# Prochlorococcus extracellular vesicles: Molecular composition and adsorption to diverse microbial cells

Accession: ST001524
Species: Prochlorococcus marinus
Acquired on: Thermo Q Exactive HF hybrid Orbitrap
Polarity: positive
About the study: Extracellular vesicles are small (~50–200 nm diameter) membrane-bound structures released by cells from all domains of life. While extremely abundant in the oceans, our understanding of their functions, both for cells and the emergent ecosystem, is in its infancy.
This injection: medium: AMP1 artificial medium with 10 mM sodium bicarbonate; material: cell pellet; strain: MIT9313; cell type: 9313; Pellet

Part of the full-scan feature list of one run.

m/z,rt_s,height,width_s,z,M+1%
650.500,844,8.4e4,9,-,-
115.060,844,6.6e4,28,-,-
333.968,845,8.5e5,17,1,6
114.559,845,6.5e5,247,-,-
881.487,845,1.1e5,10,-,-
217.093,845,8.1e4,10,-,-
95.044,846,1.9e5,67,-,-
712.953,847,1.2e5,16,-,-
115.557,847,1.2e5,42,-,-
179.010,847,1.0e5,20,-,-
278.961,848,7.1e5,22,-,-
293.991,848,1.7e5,18,-,-
482.966,848,1.5e5,17,-,-
700.867,848,1.5e5,28,1,26
247.025,848,9.6e4,26,-,-
262.034,849,4.7e5,27,1,13
252.977,849,3.7e5,19,-,-
470.882,849,3.7e5,31,-,-
396.914,849,3.4e5,35,1,18
146.980,849,3.0e5,112,-,-
96.045,850,2.4e5,51,-,-
261.037,850,1.2e5,29,-,-
510.846,850,6.6e4,26,-,-
278.064,851,1.2e5,17,-,-
126.055,852,2.5e5,28,-,-
161.970,852,1.2e5,28,-,-
110.060,853,1.6e5,46,-,-
127.039,853,8.5e4,20,-,-
338.086,853,7.7e4,8,-,-
223.005,853,7.3e4,26,-,-
338.342,854,2.1e5,32,-,-
500.139,854,1.7e5,10,-,-
225.015,854,8.0e4,21,-,-
509.952,855,6.8e4,29,-,-
338.924,855,6.6e4,43,-,-
322.070,855,8.5e4,9,-,-
263.087,858,7.9e5,19,1,10
268.014,858,3.2e5,32,-,-
292.014,858,4.7e5,32,-,-
472.878,858,1.3e5,30,-,-
